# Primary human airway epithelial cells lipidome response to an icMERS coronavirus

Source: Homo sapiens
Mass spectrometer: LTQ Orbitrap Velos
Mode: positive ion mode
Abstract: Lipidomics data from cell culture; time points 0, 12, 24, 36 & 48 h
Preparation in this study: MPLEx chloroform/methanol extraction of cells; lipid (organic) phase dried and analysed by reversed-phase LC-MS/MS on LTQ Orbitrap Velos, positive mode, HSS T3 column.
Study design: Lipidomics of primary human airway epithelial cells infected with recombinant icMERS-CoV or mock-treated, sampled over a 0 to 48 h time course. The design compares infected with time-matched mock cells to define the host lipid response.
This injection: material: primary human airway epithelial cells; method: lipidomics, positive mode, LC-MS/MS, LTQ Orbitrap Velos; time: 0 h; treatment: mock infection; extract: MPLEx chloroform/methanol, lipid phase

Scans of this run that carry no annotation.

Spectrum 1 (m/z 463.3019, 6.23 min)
# S [>30%]
445.204 446.147
# M [5-30%]
157.049 247.145 255.182 257.056 362.259 369.107 375.255 376.271 387.304 389.245 400.235 401.318 403.228 405.304 427.196 428.311

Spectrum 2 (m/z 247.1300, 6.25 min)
# S [>30%]
219.119 229.120
# M [5-30%]
125.025 134.997 149.009 151.093 169.085 187.194 189.093 191.155 201.140 203.074 205.134 217.165
# W [<5%]
123.121 172.880 211.233 230.128

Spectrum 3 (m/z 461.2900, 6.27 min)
# S [>30%]
443.228 444.175
# M [5-30%]
113.078 137.086 211.076 253.206 255.162 269.108 271.196 313.154 329.203 331.247 345.210 369.266 387.273 389.215 401.275 403.219

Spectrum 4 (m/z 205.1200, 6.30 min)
# S [>30%]
177.113 187.089
# M [5-30%]
135.149 147.108 149.095 159.153 161.160 163.198
# W [<5%]
131.090 133.054 145.130 163.965

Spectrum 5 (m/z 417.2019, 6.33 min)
# S [>30%]
372.165 399.366 400.311
# M [5-30%]
127.041 211.200 225.200 255.135 265.321 273.198 280.282 285.243 311.293 320.738 329.275 346.298 381.293 382.223 398.481

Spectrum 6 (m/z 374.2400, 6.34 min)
# S [>30%]
291.240 356.088 357.181
# M [5-30%]
123.120 169.119 207.201 211.108 254.213 297.142 300.227 311.265 318.216 329.243 332.137 338.203 339.155 357.894
# W [<5%]
289.164

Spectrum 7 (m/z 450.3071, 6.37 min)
# S [>30%]
392.326
# M [5-30%]
363.335 391.345 432.282 433.282
# W [<5%]
292.292 334.241 345.395 362.385 374.301 387.285 390.312 393.399 399.407 415.350

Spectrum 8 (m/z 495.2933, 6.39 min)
# S [>30%]
408.268 435.240 437.355 477.321
# M [5-30%]
307.287 309.210 323.122 363.208 365.251 383.115 401.303 407.115 419.195 433.282 439.243 451.300 459.363 478.273

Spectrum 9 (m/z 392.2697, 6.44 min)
# S [>30%]
292.202 307.213 308.217 374.264 392.275
# M [5-30%]
289.203 290.206 373.260
# W [<5%]
223.156

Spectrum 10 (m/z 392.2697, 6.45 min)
# S [>30%]
292.209
# M [5-30%]
289.253 290.240 373.318 374.322
# W [<5%]
293.009 307.248 308.245 375.215

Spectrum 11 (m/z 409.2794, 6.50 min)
# S [>30%]
392.299
# M [5-30%]
292.249 293.225 333.294 391.310
# W [<5%]
361.337

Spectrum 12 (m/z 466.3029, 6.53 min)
# S [>30%]
408.332 419.304 448.290 449.237
# M [5-30%]
364.313 365.320 378.201 379.300 381.315 390.176 392.276 393.336 403.211 406.069 431.270
# W [<5%]
336.298 420.190 421.236

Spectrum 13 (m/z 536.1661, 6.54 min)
# S [>30%]
149.045 281.052 299.062 415.037
# M [5-30%]
167.056 221.084 223.064 239.095 341.018 344.977 359.029
# W [<5%]
225.043 326.966 355.070 503.108

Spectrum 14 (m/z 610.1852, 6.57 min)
# S [>30%]
355.071
# M [5-30%]
149.045 221.085 239.095 281.052 285.010 299.062 344.977 400.985 415.037 418.996
# W [<5%]
167.056 225.043 266.999 489.056

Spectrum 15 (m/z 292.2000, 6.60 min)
# S [>30%]
209.094 274.176 275.104
# M [5-30%]
131.056 149.123 179.121 232.072 234.164 246.167 250.144 257.195 270.186
# W [<5%]
169.082 190.182 215.160 217.918 260.163 264.247

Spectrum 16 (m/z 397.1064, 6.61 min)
# S [>30%]
106.892 123.042 123.081 124.990 138.128 140.108 140.144 193.086 207.099 209.078 267.118 277.085 292.199 293.258 309.169
# M [5-30%]
195.098 352.259 365.197

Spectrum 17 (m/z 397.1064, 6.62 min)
# S [>30%]
337.280 379.192
# M [5-30%]
209.105 225.214 265.204 267.213 275.211 293.366 307.330 309.273 311.249 319.271 323.321 339.251 351.112 353.278 361.241 380.290

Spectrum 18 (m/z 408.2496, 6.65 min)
# S [>30%]
292.172
# M [5-30%]
292.862 332.237 360.217
# W [<5%]
361.217 390.251

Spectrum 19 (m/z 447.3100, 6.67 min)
# S [>30%]
389.363 429.257 431.113
# M [5-30%]
141.181 239.080 289.275 327.230 333.297 345.207 348.246 371.147 373.130 376.346 387.143 388.343 411.448 415.396 430.261

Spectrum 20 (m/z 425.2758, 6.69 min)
# S [>30%]
408.249
# M [5-30%]
123.042 137.058 179.104 195.101 235.133 237.111 251.125 277.140 292.202 293.172 295.153 309.170 332.236 351.212 361.236 365.227 372.229

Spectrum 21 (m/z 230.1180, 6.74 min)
# S [>30%]
212.142 213.094
# M [5-30%]
174.040 177.231 202.201
# W [<5%]
84.081 155.102 156.082 170.129 187.102 188.218 189.128 213.885

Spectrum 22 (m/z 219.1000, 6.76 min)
# S [>30%]
201.111
# M [5-30%]
149.155 161.206 173.163 175.151 177.121 178.080 191.176 202.132
# W [<5%]
135.062 141.111 145.066 147.172 159.060 163.180

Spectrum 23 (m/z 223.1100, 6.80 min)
# S [>30%]
105.043 205.144
# M [5-30%]
123.065 147.192 149.048 165.031 177.141 181.109 187.132
# W [<5%]
99.055 100.119 101.011 145.119 167.124 179.153 195.237

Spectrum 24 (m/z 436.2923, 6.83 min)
# S [>30%]
373.236 418.226 419.224
# M [5-30%]
208.141 292.284 323.023 362.249 372.422 376.112 378.305 390.368 391.243 392.387 400.408 401.226 436.298
# W [<5%]
97.028 393.153

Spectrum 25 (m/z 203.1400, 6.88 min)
# S [>30%]
143.145 155.104
# M [5-30%]
147.182 156.033 162.082 170.123 185.208
# W [<5%]
107.131 134.069 144.083 145.937 186.116

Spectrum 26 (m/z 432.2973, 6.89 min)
# S [>30%]
414.269 415.231
# M [5-30%]
319.926 321.001 322.894 344.113 369.137 372.125 374.302 381.303 387.365 397.312
# W [<5%]
157.095 211.014 239.185 312.079 329.239 386.680

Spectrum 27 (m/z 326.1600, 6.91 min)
# S [>30%]
219.078 243.178 298.241 308.133 309.122
# M [5-30%]
150.991 183.132 186.220 251.215 252.160 265.244 266.196 267.231 279.201 280.208 281.311 290.222 291.291

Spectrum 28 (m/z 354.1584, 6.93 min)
# S [>30%]
336.200 354.155
# M [5-30%]
103.138 337.233
# W [<5%]
175.048 252.219 265.224 266.136 271.087 277.301 280.220 294.264 295.239 296.320 308.171 318.307 319.323 326.346

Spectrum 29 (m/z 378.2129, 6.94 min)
# S [>30%]
102.113 292.201 360.284
# M [5-30%]
99.040 115.058 239.062 248.055 304.286 343.278 361.236
# W [<5%]
111.130 113.135 123.125 276.247 293.096 318.239 320.116 342.115

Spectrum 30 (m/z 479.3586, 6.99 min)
# S [>30%]
392.391 462.340
# M [5-30%]
292.293 391.341 403.212 419.295 421.374 461.335
# W [<5%]
225.206 323.191 420.651 433.319 443.362 444.397 460.165 470.676

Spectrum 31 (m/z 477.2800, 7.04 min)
# S [>30%]
419.307 459.241 460.282
# M [5-30%]
285.262 365.345 372.334 375.379 378.263 390.407 401.254 403.341 417.278 431.479 441.425 442.321 445.409 447.366 468.824

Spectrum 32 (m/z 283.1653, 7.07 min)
# S [>30%]
239.153 265.160
# M [5-30%]
181.087 182.049 199.106 237.193 239.838 247.194 265.856
# W [<5%]
118.985 137.059 209.220 222.922 225.138 255.228

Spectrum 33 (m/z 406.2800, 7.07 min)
# S [>30%]
304.166 322.177
# M [5-30%]
220.108
# W [<5%]
361.233 388.229

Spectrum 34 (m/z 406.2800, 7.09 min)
# S [>30%]
304.169
# M [5-30%]
322.267 388.254 389.166
# W [<5%]
305.013 328.170 346.226 361.231 370.416

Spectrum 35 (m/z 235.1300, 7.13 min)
# S [>30%]
113.055 217.145
# M [5-30%]
85.049 135.035 161.107 175.174 177.133 179.129 189.186 191.131 193.171 207.228 218.068
# W [<5%]
107.102 109.137 149.175 157.011 165.163

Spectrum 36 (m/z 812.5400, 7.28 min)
# S [>30%]
207.923 605.634 627.579 714.735 725.679
# M [5-30%]
454.222 645.762
# W [<5%]
528.423 530.311 606.548 724.662 794.570 795.564

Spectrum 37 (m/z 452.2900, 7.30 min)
# S [>30%]
376.095 388.225 394.222 396.179 434.223 435.266
# M [5-30%]
157.092 259.160 291.165 311.371 349.201 389.271 392.326 406.355 407.352 408.319 417.282 452.284

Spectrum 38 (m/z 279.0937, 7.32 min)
# S [>30%]
205.035 261.239
# M [5-30%]
109.112 149.117 161.064 177.188 201.223 219.207 221.273 243.109 251.238 260.238
# W [<5%]
123.125 181.069 217.190 223.185 233.198 247.197

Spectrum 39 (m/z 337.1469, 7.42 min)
# S [>30%]
91.054 279.094
# M [5-30%]
231.081 259.076
# W [<5%]
105.034 145.123 253.137 279.189 319.181

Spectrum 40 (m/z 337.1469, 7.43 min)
# S [>30%]
279.066 319.208
# M [5-30%]
203.183 216.200 261.257
# W [<5%]
145.060 173.065 175.135 193.127 259.095 277.164 279.949 291.203 295.196 320.246

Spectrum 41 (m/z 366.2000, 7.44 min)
# S [>30%]
279.094
# M [5-30%]
282.145 348.216
# W [<5%]
95.956 123.118 159.043 170.069 178.214 188.962 224.241 240.289 257.936 261.186 264.195 289.324 305.165 314.820 330.211

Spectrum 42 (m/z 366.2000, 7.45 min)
# S [>30%]
279.074
# M [5-30%]
88.125 279.836 348.424 349.339
# W [<5%]
282.153 306.234 331.304 347.711

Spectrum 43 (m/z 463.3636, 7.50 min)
# S [>30%]
376.290 405.207 445.297 446.152
# M [5-30%]
387.293 390.305 400.410 403.171 419.233 427.261 428.354 444.361
# W [<5%]
123.078 331.284 404.019 417.359 418.266 447.186

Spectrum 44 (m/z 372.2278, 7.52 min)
# S [>30%]
288.226 327.241 354.275 355.244
# M [5-30%]
283.327 289.235 312.191 316.262 326.349 337.245 356.149
# W [<5%]
239.280 240.222 298.261 319.339 328.315 336.334 342.300

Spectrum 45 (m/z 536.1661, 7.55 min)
# S [>30%]
149.045 281.052 299.062 415.037
# M [5-30%]
167.056 221.085 223.064 239.095 341.018 344.977 359.029
# W [<5%]
225.043 326.965 476.871 503.109

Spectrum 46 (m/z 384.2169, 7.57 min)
# S [>30%]
109.102 116.071 123.119 138.127 178.942 179.144 201.041 247.243 252.256 268.313 283.094 373.660

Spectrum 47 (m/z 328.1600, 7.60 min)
# S [>30%]
245.197 310.214 311.219
# M [5-30%]
211.167 230.206 250.203 252.141 254.177 265.310 268.258 270.225 281.200 283.255 286.249 292.163 293.229 296.276 300.307

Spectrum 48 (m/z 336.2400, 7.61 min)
# S [>30%]
215.157 318.233
# M [5-30%]
252.160 319.153
# W [<5%]
91.064 187.199 215.973 231.117 259.131 277.279 304.190

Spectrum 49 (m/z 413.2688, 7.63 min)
# S [>30%]
88.092 395.256
# M [5-30%]
255.226 269.226 281.134 283.114 295.229 297.186 326.162 339.316 341.275 353.231 355.244 367.354 368.285 377.274 379.226 396.258

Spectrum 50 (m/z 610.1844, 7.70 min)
# S [>30%]
355.071
# M [5-30%]
149.045 167.056 221.085 239.095 281.052 285.010 299.062 400.985 415.037 418.996
# W [<5%]
225.043 266.999 344.977 489.057

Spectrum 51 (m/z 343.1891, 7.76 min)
# S [>30%]
240.203 243.022 325.125
# M [5-30%]
221.089 224.991 269.058 281.111 283.184 297.269 299.218 311.102 326.152
# W [<5%]
199.066 223.143 255.144 301.115 307.248 315.247

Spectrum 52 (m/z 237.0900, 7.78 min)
# S [>30%]
191.039 209.040 219.083
# M [5-30%]
105.013 113.022 114.041 115.038 117.010 158.999 163.148 177.176 179.096 181.096 193.096 195.107
# W [<5%]
123.102 161.122 201.175

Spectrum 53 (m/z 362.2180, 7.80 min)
# S [>30%]
344.278 345.169
# M [5-30%]
97.053 98.993 101.126 113.013 115.103 123.066 141.115 157.094 215.157 292.308 299.187 327.210
# W [<5%]
111.133 181.132 295.273 347.183

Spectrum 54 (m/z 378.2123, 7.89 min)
# S [>30%]
97.069 98.994 113.029 294.257 360.300 361.179
# M [5-30%]
95.013 111.148 115.141 123.104 125.098 137.132 141.118 171.127 248.242 277.248 318.310 332.315

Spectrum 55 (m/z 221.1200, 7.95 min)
# S [>30%]
179.047 193.049 203.053
# M [5-30%]
99.102 109.123 121.062 137.130 147.102 149.100 161.120 163.069 165.060 175.098 177.054
# W [<5%]
123.095 125.076 135.124 151.146

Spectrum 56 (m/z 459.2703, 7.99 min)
# S [>30%]
309.206 403.204
# M [5-30%]
123.042 181.082 183.008 241.224 260.727 282.178 347.143 372.015 403.273 448.526

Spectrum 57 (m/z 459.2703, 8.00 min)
# S [>30%]
403.320 441.285 442.229
# M [5-30%]
253.160 309.309 327.280 329.239 371.286 385.262 386.293 399.177 400.197 401.231 408.316 413.188 414.263 423.240 424.276

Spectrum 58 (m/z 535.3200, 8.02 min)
# S [>30%]
475.223 477.326 503.307 517.338 518.361 519.197
# M [5-30%]
281.157 349.256 405.333 448.314 459.232 461.239 476.050 478.096 489.390 490.390 499.275 500.374

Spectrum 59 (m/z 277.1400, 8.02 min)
# S [>30%]
149.024
# M [5-30%]
149.060 175.076 221.081 277.141
# W [<5%]
105.034 137.096 161.060 189.091 203.071 231.117 231.138 259.132

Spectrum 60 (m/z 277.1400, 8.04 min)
# S [>30%]
149.008 203.060 204.995 259.146
# M [5-30%]
189.202 217.115 219.156 221.068 223.117 231.146 249.187 260.076
# W [<5%]
155.088 163.080 181.132 201.139 235.127 241.265

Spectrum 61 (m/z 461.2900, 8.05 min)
# S [>30%]
359.176 401.179 443.320 444.221 461.292
# M [5-30%]
313.209 329.154 331.266 362.346 373.415 374.221 384.895 387.205 388.261 398.158 400.139 403.203 416.838

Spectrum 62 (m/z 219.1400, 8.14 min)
# S [>30%]
201.078
# M [5-30%]
123.084 135.020 145.041 148.977 159.091 161.141 163.090 173.162 175.050 177.139 177.974 191.091 192.045 202.079
# W [<5%]
107.121 113.137 147.094

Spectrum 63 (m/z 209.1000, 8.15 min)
# S [>30%]
191.137
# M [5-30%]
109.084 123.110 130.987 135.129 149.088 151.137 153.125 163.108 165.089 167.215 181.228
# W [<5%]
113.041 125.145 126.138 139.087 173.202 192.242

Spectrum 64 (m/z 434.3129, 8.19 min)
# S [>30%]
376.364 389.276
# M [5-30%]
374.302 377.225 388.388 416.288 417.065
# W [<5%]
99.082 222.140 266.202 321.155 323.016 323.990 324.986 390.926 399.252 418.309 426.301

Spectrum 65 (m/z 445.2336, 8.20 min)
# S [>30%]
429.191
# M [5-30%]
340.731 359.182 369.434 427.231 428.223
# W [<5%]
140.108 170.155 291.207 336.079 349.233 375.306 384.325 401.750 402.382 404.181 407.272 429.973

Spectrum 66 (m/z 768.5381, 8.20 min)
# S [>30%]
393.180 628.503 697.377 750.365
# M [5-30%]
343.165 376.450 454.218 521.311 664.608 681.559 705.692 709.691 710.777 723.532 724.664 738.631 741.686 751.268

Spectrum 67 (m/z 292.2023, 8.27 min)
# S [>30%]
209.160 274.179 275.250
# M [5-30%]
125.045 210.111 214.218 218.975 251.078 257.149 263.970
# W [<5%]
108.079 120.159 133.017 164.183 170.812 195.186 197.131 228.285

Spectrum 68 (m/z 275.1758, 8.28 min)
# S [>30%]
219.109 275.175
# M [5-30%]
257.162
# W [<5%]
137.067 149.171 153.079 177.028 189.189 201.170 214.151 215.174 217.276 218.172 229.194 233.045 243.119 247.122 258.195

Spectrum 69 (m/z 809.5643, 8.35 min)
# S [>30%]
434.239
# M [5-30%]
321.336 369.369 412.207 423.037 433.338 525.358 526.430 587.427 633.378 650.221 679.365 722.586 750.773 765.299 781.486 788.059 791.707

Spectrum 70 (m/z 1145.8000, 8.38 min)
# S [>30%]
254.992 511.026 670.743 862.363 952.906 964.895 967.422 1058.714 1059.546 1061.361 1107.862
# M [5-30%]
489.237 678.698 746.445 798.176 819.863 929.996 1030.160

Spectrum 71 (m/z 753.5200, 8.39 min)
# S [>30%]
376.260 377.264 378.266
# M [5-30%]
106.892 598.183
# W [<5%]
94.961 142.070 181.850 286.703 390.426 465.984 642.817

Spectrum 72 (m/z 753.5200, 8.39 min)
# S [>30%]
376.265 377.247 378.251

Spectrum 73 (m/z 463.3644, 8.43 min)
# S [>30%]
376.260
# M [5-30%]
149.825 291.177 294.843 302.178 463.362
# W [<5%]
111.918 307.903 322.384

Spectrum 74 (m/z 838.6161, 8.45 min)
# S [>30%]
207.890 631.677 653.625 751.552
# M [5-30%]
556.321 740.684 741.656 780.639 820.591 821.589
# W [<5%]
343.289 570.293 600.244 632.644 651.641 745.125 755.683 779.450
